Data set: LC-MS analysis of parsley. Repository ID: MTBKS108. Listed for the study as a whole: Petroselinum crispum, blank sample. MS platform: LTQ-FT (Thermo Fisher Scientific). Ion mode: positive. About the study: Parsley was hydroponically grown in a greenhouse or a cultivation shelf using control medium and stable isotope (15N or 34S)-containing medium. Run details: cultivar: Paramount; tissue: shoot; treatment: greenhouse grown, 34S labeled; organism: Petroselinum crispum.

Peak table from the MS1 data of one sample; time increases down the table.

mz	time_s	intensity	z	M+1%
1227.8042	750	2.4e4	-	-
669.2442	752	7.8e4	1	33
613.9258	752	6.4e4	-	-
343.1233	752	6.2e4	-	-
219.0265	752	5.9e4	-	-
487.1654	752	5.3e4	-	-
704.2809	752	4.6e4	1	24
219.0257	752	3.3e4	-	-
685.2194	752	2.8e4	-	-
638.2132	752	2.5e4	-	-
502.3072	752	2.4e4	-	-
381.0613	752	2.3e4	-	-
505.1760	754	9.4e4	1	23
526.2312	754	5.9e4	-	-
613.9348	754	5.2e4	-	-
705.1846	754	4.9e4	1	35
684.2546	754	3.5e4	1	26
184.0897	754	3.4e4	-	-
442.0374	754	3.1e4	-	-
543.1201	754	2.8e4	-	-
385.0928	754	2.3e4	-	-
866.3340	755	8.3e4	-	-
1026.3709	755	8.0e4	1	41
353.0840	755	6.8e4	-	-
864.3180	755	6.7e4	1	43
723.1946	755	5.6e4	-	-
702.2653	755	3.6e4	-	-
651.2449	755	3.5e4	-	-
526.2163	757	8.1e4	-	-
888.2662	757	5.2e4	-	-
441.0999	757	3.0e4	-	-
386.1653	757	2.5e4	-	-
849.3073	757	2.4e4	-	-
659.2598	759	1.0e5	1	25
681.2298	759	8.1e4	1	24
857.2528	759	4.7e4	1	32
639.2336	759	4.3e4	-	-
462.1812	759	4.0e4	-	-
695.1999	759	3.7e4	-	-
581.5884	759	3.2e4	-	-
650.0055	759	2.5e4	-	-
836.3240	759	2.3e4	-	-
315.1284	761	7.5e4	1	22
581.5992	761	6.3e4	-	-
332.1549	761	5.7e4	-	-
650.0196	761	5.5e4	-	-
629.2494	761	5.4e4	-	-
480.4545	761	4.2e4	-	-
552.5184	761	3.9e4	-	-
521.1931	761	3.5e4	-	-
442.0147	761	3.2e4	-	-
697.2152	761	2.6e4	-	-
491.1831	763	2.5e4	-	-
1189.4329	765	3.2e4	1	51
505.2234	767	3.4e4	-	-
475.2128	767	2.5e4	-	-
351.0685	769	8.0e4	1	15
665.2606	769	4.1e4	1	22
330.1392	771	6.0e4	-	-
473.1972	771	4.1e4	-	-
323.0737	771	3.4e4	-	-
693.1840	773	5.8e4	-	-
526.2150	773	4.0e4	-	-
672.2552	773	3.0e4	-	-
850.0336	773	2.4e4	-	-
519.1777	774	5.5e4	-	-
783.2160	774	3.1e4	-	-
618.2347	776	9.9e4	1	25
295.1023	776	3.2e4	-	-
476.1972	776	3.0e4	-	-
1066.3133	776	2.9e4	-	-
276.1190	778	1.1e5	1	10
1047.3018	778	3.2e4	-	-
381.0569	778	3.0e4	-	-
204.0864	778	2.8e4	-	-
705.1851	780	1.0e5	1	23
650.0462	780	5.4e4	-	-
1027.3560	780	5.1e4	-	-
1381.3027	780	3.4e4	-	-
325.1059	780	2.9e4	-	-
867.2372	780	2.6e4	-	-
789.3381	780	2.5e4	-	-
525.1217	781	9.6e4	1	21
523.1869	781	4.3e4	-	-
526.2128	781	3.9e4	-	-
650.0260	781	3.6e4	-	-
307.1020	781	3.2e4	-	-
1105.0281	781	3.2e4	-	-
480.4572	781	3.1e4	-	-
361.1339	781	2.8e4	-	-
687.1743	783	5.9e4	-	-
384.1498	783	2.6e4	-	-
504.1924	785	9.6e4	1	23
388.1812	785	8.5e4	1	20
811.2709	785	6.2e4	1	29
526.2321	785	5.8e4	-	-
613.9337	785	5.1e4	-	-
666.2454	785	4.6e4	1	31
325.1074	785	4.5e4	-	-
480.4737	785	3.9e4	-	-
736.7172	785	3.7e4	-	-
649.2002	785	2.7e4	-	-
1028.3595	785	2.5e4	-	-
426.1604	785	2.4e4	-	-
409.2917	785	2.4e4	-	-
289.0917	787	9.3e4	1	16
581.6225	787	6.1e4	-	-
552.5431	787	4.0e4	-	-
361.1340	787	3.6e4	-	-
307.1023	787	3.2e4	-	-
1105.0557	787	2.9e4	-	-
850.0570	787	2.8e4	-	-
829.2825	787	2.7e4	-	-
442.0394	787	2.4e4	-	-
458.1785	787	2.3e4	-	-
363.0687	789	1.1e5	1	12
581.6342	789	4.3e4	-	-
847.2928	789	4.2e4	-	-
650.0625	789	3.9e4	-	-
344.1267	789	3.8e4	1	25
526.2495	789	3.2e4	-	-
204.0867	789	2.7e4	-	-
1369.4703	789	2.4e4	1	74
552.5591	789	2.4e4	-	-
1198.4156	789	2.4e4	1	47
381.0724	791	3.3e4	1	19
846.3092	791	2.8e4	-	-
480.4819	791	2.7e4	-	-
684.2555	793	8.5e4	1	27
1026.3720	793	3.5e4	-	-
736.7362	793	2.7e4	-	-
480.4757	795	3.0e4	-	-
489.1925	797	6.4e4	1	18
1386.4988	797	4.4e4	1	50
581.6423	797	3.7e4	-	-
613.9552	797	3.0e4	-	-
593.1922	798	1.1e5	1	26
1065.3114	798	7.1e4	1	47
738.1507	800	3.3e4	1	32
783.2159	800	3.0e4	1	32
1206.4346	802	2.9e4	1	45
864.3185	804	5.9e4	1	38
193.0697	804	4.4e4	-	-
1227.3644	804	2.3e4	1	65
581.6026	806	4.0e4	-	-
650.0246	806	3.9e4	-	-
526.2163	806	3.7e4	-	-
613.9136	806	3.3e4	-	-
588.0977	806	3.1e4	1	21
690.6500	806	2.7e4	-	-
480.4583	806	2.7e4	-	-
736.6912	806	2.3e4	-	-
242.0870	807	4.9e4	-	-
526.2305	807	4.2e4	-	-
480.4707	809	3.1e4	-	-
210.0972	811	2.7e4	-	-
630.1082	813	5.4e4	1	29
690.6634	813	3.5e4	-	-
231.0264	813	3.2e4	-	-
480.4669	813	3.0e4	-	-
1381.2911	813	2.8e4	-	-
607.1709	815	3.4e4	1	22
255.0975	817	2.5e4	-	-
725.2332	817	2.4e4	-	-
581.6374	819	5.0e4	-	-
480.4837	819	3.4e4	-	-
552.5552	819	3.3e4	-	-
736.7366	819	2.8e4	-	-
448.1445	821	2.4e4	-	-
270.1181	821	2.3e4	-	-
225.0604	823	2.8e4	-	-
613.9505	823	2.4e4	-	-
526.2495	823	2.3e4	-	-
207.0499	825	3.4e4	-	-
487.0694	825	2.7e4	-	-
490.1763	827	3.5e4	-	-
582.1493	828	2.4e4	-	-
390.1601	831	2.4e4	-	-
367.0997	831	2.3e4	-	-
864.3182	833	7.6e4	1	39
885.2465	833	3.3e4	-	-
330.1392	833	2.7e4	-	-
372.1498	833	2.7e4	-	-
732.2753	833	2.6e4	-	-
346.1703	833	2.5e4	-	-
1027.3750	833	2.3e4	-	-
492.1919	833	2.3e4	-	-
355.1232	833	2.2e4	-	-
622.2182	835	1.1e5	-	-
685.2387	835	8.2e4	-	-
459.1107	835	6.3e4	-	-
234.0972	835	4.4e4	-	-
820.3277	835	3.8e4	-	-
343.1233	835	2.8e4	-	-
270.1182	835	2.6e4	-	-
475.0741	835	2.4e4	-	-
329.1439	837	7.5e4	-	-
645.1636	837	6.1e4	-	-
368.1546	837	3.0e4	-	-
242.1227	837	2.9e4	-	-
348.0702	839	9.9e4	-	-
638.2133	839	7.8e4	-	-
621.1868	839	7.5e4	1	33
637.2182	839	7.3e4	-	-
650.0284	839	7.1e4	-	-
526.2149	839	7.0e4	-	-
622.2547	839	6.4e4	-	-
613.9165	839	5.9e4	-	-
480.4584	839	5.4e4	-	-
354.1391	839	5.3e4	-	-
1105.0288	839	4.9e4	-	-
480.4748	839	4.6e4	-	-
662.2132	839	4.5e4	-	-
552.5240	839	4.4e4	-	-
442.0231	839	3.5e4	-	-
356.4769	839	3.5e4	-	-
472.2022	839	3.3e4	-	-
409.2908	839	3.3e4	-	-
381.0650	839	3.3e4	-	-
356.4693	839	3.1e4	-	-
475.1647	839	3.0e4	-	-
334.8754	839	2.9e4	-	-
315.7414	839	2.4e4	-	-
461.1865	839	2.3e4	-	-
650.0372	840	1.1e5	-	-
294.1182	840	1.1e5	-	-
613.9261	840	1.0e5	-	-
762.2657	840	8.8e4	-	-
480.4671	840	8.8e4	-	-
690.6600	840	8.6e4	-	-
552.5353	840	8.2e4	-	-
1381.2716	840	7.8e4	-	-
916.2864	840	7.7e4	1	35
567.2490	840	7.6e4	-	-
736.7004	840	7.4e4	-	-
340.1600	840	6.9e4	-	-
460.2021	840	6.5e4	-	-
339.0920	840	6.0e4	1	18
442.0302	840	5.9e4	-	-
242.1234	840	5.1e4	-	-
920.8664	840	4.7e4	-	-
850.0406	840	4.6e4	-	-
548.2543	840	4.6e4	-	-
400.1809	840	4.6e4	-	-
789.3231	840	4.5e4	-	-
502.3048	840	4.4e4	-	-
928.2703	840	4.4e4	-	-
530.1712	840	4.1e4	-	-
312.1651	840	4.0e4	-	-
1004.5814	840	3.8e4	-	-
396.1498	840	3.7e4	-	-
334.8722	840	3.6e4	-	-
431.1757	840	3.6e4	-	-
426.1964	840	3.5e4	-	-
814.2543	840	3.5e4	-	-
334.8676	840	3.2e4	-	-
358.1705	840	3.2e4	-	-
324.1286	840	3.1e4	-	-
356.4719	840	3.0e4	-	-
425.0923	840	3.0e4	-	-
722.2709	840	2.9e4	-	-
298.1493	840	2.9e4	-	-
356.4810	840	2.9e4	-	-
654.2448	840	2.7e4	-	-
315.7376	840	2.4e4	-	-
526.2440	841	9.6e4	-	-
366.1756	841	9.5e4	-	-
581.6371	841	9.3e4	-	-
572.1667	841	8.4e4	-	-
338.1445	841	8.0e4	-	-
646.1753	841	7.9e4	-	-
930.2658	841	7.8e4	1	29
300.1651	841	7.7e4	-	-
480.4849	841	7.4e4	-	-
650.0608	841	7.4e4	-	-
380.1660	841	7.3e4	-	-
398.2017	841	6.9e4	-	-
604.2017	841	6.9e4	-	-
340.1237	841	6.2e4	-	-
546.2026	841	6.0e4	-	-
954.2679	841	5.3e4	-	-
736.7425	841	5.1e4	-	-
484.1028	841	5.0e4	-	-
574.1547	841	4.8e4	-	-
400.2174	841	4.7e4	-	-
914.2896	841	4.3e4	-	-
578.2027	841	4.1e4	-	-
632.1767	841	4.1e4	-	-
740.2547	841	4.0e4	-	-
444.2071	841	4.0e4	-	-
570.1709	841	3.6e4	-	-
738.2028	841	3.5e4	-	-
286.1496	841	3.3e4	-	-
377.0477	841	3.2e4	-	-
177.0387	841	3.1e4	-	-
358.1492	841	2.6e4	-	-
464.1761	841	2.4e4	-	-
290.1344	841	2.3e4	-	-
650.0470	843	1.1e5	-	-
613.9341	843	1.0e5	-	-
552.5431	843	9.3e4	-	-
690.6734	843	8.9e4	-	-
356.1912	843	8.3e4	1	21
736.7174	843	8.2e4	-	-
442.0365	843	6.1e4	-	-
1105.0588	843	5.7e4	-	-
356.1185	843	5.5e4	-	-
381.0674	843	5.0e4	-	-
356.1548	843	5.0e4	-	-
502.3144	843	4.9e4	-	-
789.3370	843	4.9e4	-	-
390.1391	843	4.6e4	-	-
254.1231	843	2.7e4	-	-
442.0411	843	2.5e4	-	-
314.1444	844	5.1e4	-	-
335.0737	844	3.0e4	-	-
650.2065	844	3.0e4	-	-
409.2825	844	2.8e4	-	-
446.1500	844	2.3e4	-	-
652.2023	846	4.9e4	-	-
526.2539	848	6.4e4	-	-
650.0734	848	5.9e4	-	-
552.5665	848	4.3e4	-	-
305.0268	848	2.9e4	-	-
659.1428	848	2.6e4	-	-
183.0859	850	1.0e5	-	-
526.2135	850	5.3e4	-	-
613.9141	850	4.7e4	-	-
552.5241	850	3.5e4	-	-
581.6056	852	5.5e4	-	-
690.6532	852	3.8e4	-	-
242.9899	854	4.4e4	-	-
222.0599	855	3.3e4	-	-
222.0607	857	8.3e4	-	-
581.6233	857	4.1e4	-	-
526.2300	857	3.9e4	-	-
480.4708	857	3.0e4	-	-
613.9321	859	3.2e4	-	-
552.5407	859	2.6e4	-	-
322.1130	861	6.9e4	1	15
447.0167	867	4.8e4	-	-
581.6379	867	3.7e4	-	-
526.2487	867	3.6e4	-	-
242.9901	869	1.0e5	-	-
585.1055	869	9.7e4	1	23
650.0641	869	3.3e4	-	-
480.4773	871	2.4e4	-	-
581.6293	873	3.4e4	-	-
526.2397	873	3.2e4	-	-
613.9409	873	2.8e4	-	-
581.5906	881	2.5e4	-	-
650.0099	881	2.3e4	-	-
526.2175	883	2.4e4	-	-
222.0602	885	3.6e4	-	-
650.0255	885	2.6e4	-	-
581.6035	891	2.7e4	-	-
526.2129	891	2.5e4	-	-
183.0861	892	5.5e4	-	-
494.1698	892	2.5e4	1	23
581.6168	894	3.0e4	-	-
526.2263	894	3.0e4	-	-
613.9250	894	2.5e4	-	-
650.0442	894	2.4e4	-	-
666.2443	896	2.8e4	-	-
723.1947	899	3.0e4	1	24
704.2234	899	2.4e4	1	28
702.2654	905	4.2e4	-	-
522.2024	905	2.2e4	-	-
526.2226	907	2.4e4	-	-
230.9900	908	3.0e4	-	-
210.0604	913	3.2e4	-	-
526.2361	915	2.5e4	-	-
581.6281	917	2.7e4	-	-
650.0527	917	2.3e4	-	-
361.1531	925	4.3e4	-	-
552.1765	925	3.5e4	1	29
581.6212	925	2.6e4	-	-
526.2303	925	2.5e4	-	-
589.0691	927	3.7e4	1	18
573.1059	927	2.9e4	1	20
438.9801	927	2.7e4	1	17
230.9900	929	6.1e4	-	-
210.0602	929	5.4e4	-	-
581.6026	929	2.9e4	-	-
210.0607	932	8.3e4	-	-
210.0608	940	7.4e4	1	6
437.9722	940	2.8e4	-	-
588.0612	940	2.8e4	-	-
581.6101	945	2.5e4	-	-
650.0314	945	2.4e4	-	-
526.2192	945	2.3e4	-	-
183.0863	979	5.3e4	-	-
183.0861	1027	4.5e4	-	-
183.0860	1054	5.0e4	-	-
183.0862	1113	3.9e4	-	-
183.0858	1165	3.5e4	-	-
183.0861	1196	3.7e4	-	-
183.0859	1211	3.5e4	-	-
522.2021	1215	4.8e4	1	16
480.2070	1227	3.5e4	1	22
